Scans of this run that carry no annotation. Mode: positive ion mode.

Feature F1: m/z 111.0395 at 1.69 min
87.009 (87), 88.023 (68), 96.008 (100), 99.020 (50)

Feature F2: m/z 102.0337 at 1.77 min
79.018 (100), 86.077 (62), 88.023 (91), 97.028 (58)

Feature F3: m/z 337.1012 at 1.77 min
185.075 (28), 223.088 (8), 233.091 (21), 239.179 (33), 243.066 (27), 268.050 (42), 270.941 (23), 300.867 (9), 301.364 (5), 319.122 (14), 319.285 (26), 337.104 (100)

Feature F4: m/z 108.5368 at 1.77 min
87.007 (10), 97.516 (34), 98.512 (100), 98.664 (9)

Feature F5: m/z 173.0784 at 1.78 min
90.901 (19), 114.100 (28), 134.032 (31), 150.017 (12), 151.073 (45), 155.065 (32), 173.077 (100)

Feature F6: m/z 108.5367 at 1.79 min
87.004 (47), 96.009 (53), 97.519 (52), 97.656 (24), 98.012 (66), 98.513 (100), 106.559 (12)

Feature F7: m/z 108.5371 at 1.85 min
90.949 (100), 91.114 (26), 96.010 (99), 107.017 (81)

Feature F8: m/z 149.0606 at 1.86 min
103.934 (5), 105.041 (33), 116.976 (100), 125.144 (16), 129.957 (39), 130.006 (47), 131.091 (64), 149.062 (36)

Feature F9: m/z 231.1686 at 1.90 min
97.062 (94), 128.072 (66), 151.080 (80), 155.072 (97), 159.011 (97), 172.984 (100), 202.041 (77), 215.123 (94)

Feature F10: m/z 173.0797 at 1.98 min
85.031 (27), 86.994 (4), 111.079 (37), 128.020 (25), 137.066 (46), 155.141 (42), 156.099 (44), 173.078 (100)

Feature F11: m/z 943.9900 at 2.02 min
267.123 (12), 290.981 (13), 296.805 (13), 327.018 (14), 487.856 (11), 530.086 (17), 549.022 (13), 550.994 (12), 574.592 (11), 713.135 (12), 736.895 (17), 773.024 (16), 808.402 (13), 943.988 (100)

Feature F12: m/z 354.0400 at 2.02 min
97.079 (100), 101.060 (70), 165.018 (72), 166.082 (72), 172.000 (49), 174.990 (73), 215.082 (69), 223.100 (43), 241.074 (51), 296.117 (51), 300.013 (73), 311.073 (79), 311.939 (60), 335.204 (47)

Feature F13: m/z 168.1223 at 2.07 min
98.059 (48), 109.114 (48), 111.048 (58), 123.122 (49), 125.100 (37), 139.984 (62), 148.979 (31), 151.071 (13), 151.100 (100)

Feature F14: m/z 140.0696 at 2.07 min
84.960 (100), 103.972 (27), 116.966 (82), 120.978 (43), 123.040 (27), 134.975 (50), 140.068 (49)

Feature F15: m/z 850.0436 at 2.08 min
161.007 (29), 283.130 (32), 338.071 (28), 356.035 (24), 391.927 (23), 543.975 (25), 546.249 (31), 649.625 (24), 675.997 (24), 700.208 (30), 808.006 (100), 810.007 (32), 835.058 (26), 850.045 (38)

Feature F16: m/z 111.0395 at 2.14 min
83.050 (36), 87.006 (100), 88.023 (9), 96.005 (17), 97.028 (69), 99.014 (42), 99.950 (11)

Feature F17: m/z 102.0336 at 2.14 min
87.946 (22), 88.022 (92), 88.112 (100), 89.025 (85), 97.030 (82), 102.034 (25)

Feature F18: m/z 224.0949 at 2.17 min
97.061 (44), 97.966 (100), 131.948 (31), 148.976 (87), 152.062 (69), 159.967 (64), 165.130 (72), 172.164 (75), 182.986 (80), 200.977 (85), 204.933 (67), 207.102 (90)

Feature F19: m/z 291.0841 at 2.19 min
123.043 (45), 128.022 (50), 139.042 (84), 147.044 (54), 160.069 (50), 165.055 (74), 176.057 (44), 203.071 (44), 207.062 (70), 236.060 (46), 237.151 (46), 273.177 (43), 276.142 (44), 291.082 (100)

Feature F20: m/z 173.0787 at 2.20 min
89.939 (50), 113.061 (45), 130.509 (55), 173.078 (100)

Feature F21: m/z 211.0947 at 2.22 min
125.993 (36), 144.018 (8), 149.060 (100), 165.094 (31), 167.110 (29), 175.098 (41), 192.104 (9), 193.107 (32), 193.141 (25), 195.119 (32)

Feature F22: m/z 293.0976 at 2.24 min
139.047 (43), 145.053 (37), 146.079 (44), 149.096 (39), 160.057 (33), 167.110 (38), 178.075 (44), 193.072 (34), 193.139 (49), 200.082 (44), 257.060 (46), 259.113 (41), 290.313 (43), 293.101 (100)

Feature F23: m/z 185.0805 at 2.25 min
109.062 (56), 125.062 (100), 125.984 (89), 126.087 (87), 153.051 (71), 154.060 (81), 157.141 (77), 159.001 (79), 160.975 (95), 162.010 (66), 167.010 (66), 167.970 (89), 170.058 (76), 181.038 (77)

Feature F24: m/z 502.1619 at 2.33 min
187.087 (33), 209.121 (24), 267.118 (25), 283.190 (27), 284.929 (28), 285.849 (22), 318.075 (29), 359.694 (36), 411.122 (24), 468.146 (27), 481.244 (31), 498.149 (23), 500.223 (29), 502.157 (100)

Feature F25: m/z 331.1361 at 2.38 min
97.898 (31), 118.083 (26), 130.118 (28), 148.097 (30), 149.061 (94), 150.063 (24), 163.146 (27), 172.102 (25), 188.061 (24), 214.037 (26), 228.158 (29), 252.083 (25), 271.108 (32), 331.135 (100)

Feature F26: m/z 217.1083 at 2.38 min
97.921 (57), 98.884 (30), 130.064 (48), 135.081 (37), 155.075 (45), 173.080 (100), 181.120 (58), 200.068 (77), 201.163 (50)

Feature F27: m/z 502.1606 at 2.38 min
136.072 (51), 160.106 (68), 218.019 (74), 247.177 (73), 257.111 (45), 261.162 (74), 263.129 (49), 286.155 (45), 287.128 (54), 307.113 (76), 313.127 (51), 383.161 (59), 494.655 (55), 502.153 (100)

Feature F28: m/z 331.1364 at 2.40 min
87.046 (25), 146.127 (25), 149.059 (42), 150.063 (24), 153.118 (24), 159.098 (20), 174.097 (25), 176.104 (21), 267.084 (26), 273.082 (30), 277.144 (21), 288.940 (21), 315.121 (24), 331.137 (100)

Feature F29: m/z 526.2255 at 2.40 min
151.041 (33), 173.063 (36), 185.079 (48), 195.104 (57), 211.072 (100), 230.105 (34), 237.093 (51), 253.085 (34), 257.088 (32), 267.103 (53), 295.201 (41), 300.140 (32), 311.122 (32), 347.152 (62)

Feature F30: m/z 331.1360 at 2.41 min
137.094 (19), 149.060 (36), 150.097 (16), 155.067 (13), 201.157 (14), 225.076 (15), 228.158 (13), 242.115 (14), 252.165 (15), 295.071 (12), 299.077 (13), 305.036 (18), 316.124 (16), 331.135 (100)

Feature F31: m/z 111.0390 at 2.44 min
79.017 (78), 96.018 (100)

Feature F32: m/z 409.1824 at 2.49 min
123.038 (52), 241.222 (59), 250.117 (45), 260.109 (37), 268.086 (32), 278.168 (46), 294.174 (46), 313.676 (63), 324.972 (43), 347.115 (42), 351.145 (36), 371.231 (50), 407.182 (41), 409.182 (100)

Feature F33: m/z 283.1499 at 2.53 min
81.033 (20), 117.055 (26), 125.111 (38), 199.006 (18), 206.122 (23), 260.084 (24), 263.080 (12), 266.139 (19), 267.152 (27), 267.195 (27), 277.032 (20), 277.270 (23), 281.097 (19), 283.147 (100)

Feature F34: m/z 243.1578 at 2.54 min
101.060 (43), 109.060 (39), 113.112 (26), 139.080 (63), 143.106 (50), 153.093 (39), 165.094 (46), 179.106 (33), 207.137 (100), 209.115 (33), 225.150 (29), 227.097 (36), 241.213 (57), 243.156 (33)

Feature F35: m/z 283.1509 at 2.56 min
99.046 (25), 123.087 (18), 158.988 (13), 173.110 (23), 187.049 (17), 188.045 (21), 199.096 (16), 240.164 (20), 251.086 (37), 251.856 (29), 265.074 (16), 265.142 (15), 265.255 (12), 283.151 (100)

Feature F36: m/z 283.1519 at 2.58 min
127.046 (38), 155.055 (35), 169.082 (25), 179.069 (36), 207.074 (47), 248.203 (24), 250.184 (31), 251.088 (36), 260.902 (24), 264.158 (30), 265.150 (36), 265.250 (53), 267.091 (31), 283.152 (100)

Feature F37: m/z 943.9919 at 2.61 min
159.116 (39), 179.072 (40), 331.158 (39), 337.162 (46), 395.078 (50), 480.225 (40), 549.293 (41), 565.182 (32), 591.730 (33), 661.352 (36), 843.132 (46), 874.962 (33), 908.998 (35), 943.996 (100)

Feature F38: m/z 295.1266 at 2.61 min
111.044 (58), 133.046 (93), 151.100 (58), 160.059 (55), 161.066 (38), 167.105 (45), 173.084 (100), 179.114 (58), 193.081 (56), 202.106 (59), 262.140 (42), 279.087 (46), 280.141 (44), 295.126 (54)

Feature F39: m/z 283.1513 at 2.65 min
89.059 (26), 123.084 (23), 124.083 (29), 133.092 (31), 145.062 (25), 155.067 (27), 165.091 (22), 170.071 (25), 206.130 (24), 247.136 (24), 247.249 (24), 263.099 (30), 267.155 (25), 283.149 (100)

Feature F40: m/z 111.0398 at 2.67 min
79.015 (74), 82.020 (58), 86.892 (47), 88.022 (63), 91.024 (74), 96.009 (93), 99.016 (100)

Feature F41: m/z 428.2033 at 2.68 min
81.101 (26), 104.107 (60), 125.022 (23), 153.088 (31), 163.014 (27), 171.102 (27), 184.074 (100), 185.073 (36), 235.114 (25), 343.244 (25), 346.112 (33), 385.203 (32), 423.230 (24), 428.202 (94)

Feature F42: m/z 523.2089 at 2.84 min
89.060 (10), 133.085 (10), 155.072 (9), 169.048 (13), 219.103 (11), 220.069 (45), 221.141 (8), 238.081 (40), 307.111 (100), 308.111 (23), 503.302 (16), 504.312 (14), 520.329 (20), 521.337 (11)

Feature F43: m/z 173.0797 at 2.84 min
101.060 (44), 111.044 (48), 113.947 (47), 127.118 (57), 134.940 (56), 139.075 (41), 140.950 (54), 151.890 (36), 155.069 (100), 156.086 (27), 173.077 (76)

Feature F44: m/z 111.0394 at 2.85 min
74.977 (38), 79.018 (53), 99.014 (100), 108.016 (42)

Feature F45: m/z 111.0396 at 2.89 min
87.005 (86), 88.022 (88), 99.016 (61), 105.019 (96), 108.961 (100)

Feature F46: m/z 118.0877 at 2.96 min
84.235 (30), 93.807 (21), 100.667 (26), 107.517 (42), 118.087 (100)

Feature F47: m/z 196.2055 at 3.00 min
113.964 (11), 114.129 (11), 119.088 (11), 137.101 (13), 160.037 (7), 179.087 (8), 179.111 (27), 196.206 (100)

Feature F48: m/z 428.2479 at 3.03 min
89.066 (71), 111.046 (58), 116.029 (56), 151.046 (67), 153.044 (63), 156.071 (56), 173.082 (100), 187.108 (62), 216.126 (67), 217.103 (55), 237.969 (58), 270.104 (62), 305.152 (59), 411.216 (82)

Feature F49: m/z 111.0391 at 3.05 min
87.005 (39), 89.504 (53), 98.510 (100), 98.676 (16), 99.535 (65)

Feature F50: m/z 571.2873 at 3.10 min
137.057 (50), 167.069 (74), 181.051 (62), 270.117 (59), 307.119 (100), 308.121 (56), 309.140 (67), 328.119 (48), 330.088 (50), 374.167 (55), 396.063 (64), 423.204 (66), 468.302 (52), 569.305 (79)

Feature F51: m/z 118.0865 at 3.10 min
99.044 (17), 118.086 (100)

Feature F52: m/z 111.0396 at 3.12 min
81.348 (34), 87.510 (40), 90.526 (25), 98.513 (100), 99.015 (70)

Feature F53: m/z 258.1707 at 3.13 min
91.053 (37), 111.054 (59), 113.057 (49), 163.202 (33), 165.088 (49), 205.121 (100), 207.098 (36), 219.180 (57), 222.142 (36), 225.049 (44), 225.146 (42), 240.153 (49), 243.112 (41), 258.170 (99)

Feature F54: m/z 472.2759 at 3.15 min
168.073 (100), 217.098 (91), 235.086 (75), 251.039 (78), 269.046 (70), 327.115 (81), 328.097 (70), 347.056 (74), 418.155 (78), 438.268 (91), 451.277 (99), 452.545 (91), 454.221 (99), 465.149 (78)

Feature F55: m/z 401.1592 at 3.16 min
167.071 (30), 168.083 (20), 188.089 (23), 215.076 (24), 223.088 (19), 292.083 (22), 309.109 (21), 315.089 (27), 330.114 (24), 343.123 (39), 351.123 (23), 382.725 (24), 383.147 (100), 384.151 (41)

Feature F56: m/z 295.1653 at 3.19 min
87.042 (23), 121.041 (28), 133.071 (19), 137.966 (18), 139.049 (19), 139.115 (25), 140.057 (41), 213.116 (16), 232.054 (14), 249.147 (15), 271.131 (20), 279.134 (18), 279.188 (14), 295.166 (100)

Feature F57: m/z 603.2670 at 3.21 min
185.050 (16), 195.086 (16), 226.124 (17), 227.056 (39), 239.066 (17), 245.067 (28), 263.081 (31), 335.142 (20), 415.164 (100), 416.172 (45), 417.169 (21), 419.162 (16), 426.122 (16), 532.776 (16)

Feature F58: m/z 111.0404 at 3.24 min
87.007 (65), 88.023 (63), 99.012 (100), 111.037 (50)

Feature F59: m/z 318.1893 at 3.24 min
87.042 (33), 107.050 (100), 122.114 (29), 146.069 (32), 155.107 (25), 157.004 (28), 175.114 (27), 183.097 (29), 187.114 (50), 199.119 (34), 263.151 (25), 282.181 (26), 283.163 (49), 298.077 (30)

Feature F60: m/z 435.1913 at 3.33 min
93.048 (21), 107.051 (39), 133.069 (14), 139.051 (33), 149.061 (17), 167.074 (13), 185.074 (19), 208.061 (13), 219.136 (14), 251.115 (14), 344.125 (13), 390.240 (16), 400.207 (17), 435.190 (100)

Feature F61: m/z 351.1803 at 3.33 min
104.996 (34), 117.092 (41), 121.042 (38), 161.035 (45), 197.062 (68), 198.157 (37), 271.157 (43), 279.120 (39), 301.167 (49), 308.075 (37), 314.194 (35), 349.170 (65), 349.203 (40), 351.178 (100)

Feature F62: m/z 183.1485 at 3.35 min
85.066 (14), 97.966 (10), 115.004 (12), 123.122 (11), 139.000 (14), 155.079 (11), 156.139 (80), 156.163 (12), 157.099 (14), 157.143 (18), 160.969 (10), 164.081 (20), 179.053 (11), 183.147 (100)

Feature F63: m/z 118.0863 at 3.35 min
102.058 (14), 118.087 (100)

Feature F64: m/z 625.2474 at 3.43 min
176.075 (50), 181.044 (100), 184.075 (46), 189.110 (56), 190.984 (63), 311.157 (52), 343.107 (91), 351.171 (50), 367.167 (57), 468.874 (53), 534.204 (50), 567.414 (52), 619.882 (58), 622.012 (52)

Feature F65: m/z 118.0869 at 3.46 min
102.058 (21), 118.087 (100)

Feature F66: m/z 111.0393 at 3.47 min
87.006 (64), 88.023 (58), 99.013 (100), 100.029 (40), 101.010 (37)

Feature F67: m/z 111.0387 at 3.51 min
88.024 (38), 89.508 (31), 91.541 (28), 96.014 (38), 98.511 (100), 99.531 (31), 111.039 (41)

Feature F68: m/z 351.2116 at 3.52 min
129.089 (26), 147.100 (30), 151.073 (24), 151.110 (24), 221.109 (26), 227.159 (28), 229.141 (25), 235.092 (51), 239.139 (28), 257.161 (43), 273.190 (24), 309.039 (28), 337.223 (29), 351.214 (100)

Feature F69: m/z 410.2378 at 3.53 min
81.074 (39), 111.046 (34), 137.061 (33), 155.069 (76), 167.069 (64), 173.080 (38), 174.089 (32), 207.131 (37), 213.168 (36), 229.189 (42), 316.135 (33), 377.045 (38), 391.210 (35), 410.240 (100)

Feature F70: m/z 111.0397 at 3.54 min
96.005 (19), 96.934 (49), 99.013 (100), 101.014 (94)

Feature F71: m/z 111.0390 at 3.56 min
87.005 (66), 88.026 (65), 90.005 (64), 91.939 (13), 97.028 (65), 99.014 (100), 105.017 (52)

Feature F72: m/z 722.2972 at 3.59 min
135.972 (25), 166.997 (16), 181.049 (100), 182.052 (27), 184.059 (22), 185.107 (16), 199.061 (25), 241.117 (17), 325.090 (29), 331.169 (24), 343.103 (24), 343.159 (20), 360.110 (18), 474.140 (17)

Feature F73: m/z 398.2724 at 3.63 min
87.046 (42), 89.066 (65), 131.111 (56), 149.103 (41), 222.180 (37), 234.124 (35), 252.133 (40), 286.242 (36), 337.190 (36), 345.140 (40), 363.212 (39), 379.210 (50), 387.101 (46), 398.278 (100)

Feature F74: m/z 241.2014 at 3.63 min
97.054 (32), 105.068 (35), 107.047 (27), 135.081 (25), 157.124 (37), 181.139 (21), 194.148 (21), 196.134 (22), 209.092 (28), 222.079 (31), 223.118 (29), 227.129 (29), 235.013 (20), 241.202 (100)

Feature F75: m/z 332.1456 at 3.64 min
85.064 (27), 105.031 (33), 127.078 (24), 140.153 (28), 144.056 (22), 149.060 (100), 175.151 (25), 201.166 (26), 271.226 (21), 272.104 (22), 279.186 (23), 288.129 (26), 289.139 (27), 321.078 (22)

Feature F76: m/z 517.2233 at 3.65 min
95.053 (46), 107.089 (51), 111.080 (42), 133.092 (38), 206.827 (42), 223.123 (40), 225.126 (32), 286.105 (34), 383.200 (33), 400.255 (34), 411.182 (35), 417.004 (36), 466.243 (34), 517.224 (100)

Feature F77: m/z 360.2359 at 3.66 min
99.046 (53), 109.066 (56), 121.070 (48), 131.043 (45), 163.024 (52), 163.073 (100), 164.084 (55), 200.141 (58), 221.109 (53), 241.160 (45), 268.128 (66), 289.193 (54), 301.999 (49), 331.238 (50)

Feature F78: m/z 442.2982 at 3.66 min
103.076 (36), 147.102 (21), 165.114 (18), 173.119 (20), 183.100 (19), 237.114 (19), 267.119 (19), 282.171 (21), 286.185 (18), 315.153 (20), 326.206 (18), 425.266 (21), 440.268 (49), 442.303 (100)

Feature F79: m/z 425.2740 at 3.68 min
85.062 (25), 86.071 (29), 103.077 (100), 123.078 (23), 131.091 (32), 143.110 (28), 147.101 (31), 167.094 (27), 173.115 (25), 231.062 (25), 232.042 (26), 264.152 (29), 267.120 (26), 275.146 (34)

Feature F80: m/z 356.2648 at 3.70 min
88.039 (85), 99.044 (53), 147.105 (71), 229.075 (63), 246.983 (59), 261.175 (81), 283.123 (54), 295.105 (67), 305.057 (53), 311.037 (55), 317.124 (62), 325.137 (51), 337.066 (77), 356.268 (100)

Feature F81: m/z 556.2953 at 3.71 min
155.069 (46), 173.080 (51), 217.108 (100), 218.115 (58), 261.134 (67), 298.180 (29), 301.064 (28), 323.172 (58), 324.174 (39), 433.208 (91), 477.226 (37), 539.268 (57), 547.314 (27), 556.287 (38)

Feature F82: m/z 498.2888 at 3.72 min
83.048 (49), 123.045 (36), 151.068 (36), 155.074 (52), 167.028 (35), 171.797 (43), 174.084 (35), 181.091 (39), 218.104 (37), 241.132 (41), 251.153 (42), 407.181 (36), 440.860 (39), 498.289 (100)

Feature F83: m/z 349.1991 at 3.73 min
99.040 (51), 151.102 (85), 159.952 (75), 189.110 (69), 193.122 (52), 205.113 (58), 206.142 (69), 223.109 (56), 277.138 (48), 294.208 (57), 295.153 (55), 302.237 (62), 313.163 (100), 333.307 (49)

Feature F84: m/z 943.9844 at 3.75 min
131.050 (38), 187.078 (28), 233.127 (40), 287.050 (31), 326.174 (44), 417.227 (55), 420.144 (32), 457.179 (32), 572.278 (38), 631.223 (31), 716.232 (36), 855.698 (32), 892.916 (32), 943.991 (100)

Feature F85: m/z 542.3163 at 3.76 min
133.086 (17), 137.059 (20), 173.082 (36), 179.114 (10), 217.104 (25), 243.130 (10), 261.135 (14), 261.165 (11), 305.164 (13), 306.681 (12), 356.984 (11), 393.212 (16), 525.290 (22), 542.317 (100)

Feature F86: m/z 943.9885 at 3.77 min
183.127 (54), 263.109 (55), 410.111 (41), 463.213 (42), 483.257 (60), 524.216 (53), 541.063 (41), 571.271 (44), 627.094 (49), 657.385 (41), 743.276 (48), 750.099 (42), 858.504 (52), 943.997 (100)

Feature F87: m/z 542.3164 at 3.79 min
152.040 (35), 155.099 (38), 173.080 (67), 176.086 (31), 186.983 (25), 187.127 (26), 237.056 (30), 293.148 (25), 305.157 (42), 365.189 (31), 507.524 (26), 511.954 (27), 540.298 (27), 542.318 (100)

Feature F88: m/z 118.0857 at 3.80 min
109.025 (16), 118.086 (100)

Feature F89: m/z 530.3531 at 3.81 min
103.076 (13), 129.094 (6), 147.102 (7), 188.151 (4), 219.118 (4), 273.167 (5), 285.214 (5), 341.211 (5), 361.736 (4), 368.223 (4), 461.388 (5), 466.973 (5), 513.315 (4), 530.353 (100)

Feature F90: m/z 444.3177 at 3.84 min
103.078 (12), 131.106 (16), 133.084 (11), 147.100 (16), 177.114 (12), 195.122 (11), 197.140 (14), 228.810 (10), 235.164 (13), 276.222 (15), 391.255 (11), 398.111 (10), 427.286 (17), 444.317 (100)

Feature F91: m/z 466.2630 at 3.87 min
111.083 (79), 140.071 (79), 163.113 (68), 169.092 (100), 179.072 (72), 183.100 (90), 243.131 (77), 251.125 (70), 259.113 (75), 288.106 (78), 301.357 (81), 351.220 (75), 407.214 (72), 441.053 (73)

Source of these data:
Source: Homo sapiens
Instrument: maXis
Run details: clinical group: healthy; time: week 6.5; treatment: common beauty products applied; material: skin swab, Face; method: C18 positive ESI, maXis Q-TOF
Data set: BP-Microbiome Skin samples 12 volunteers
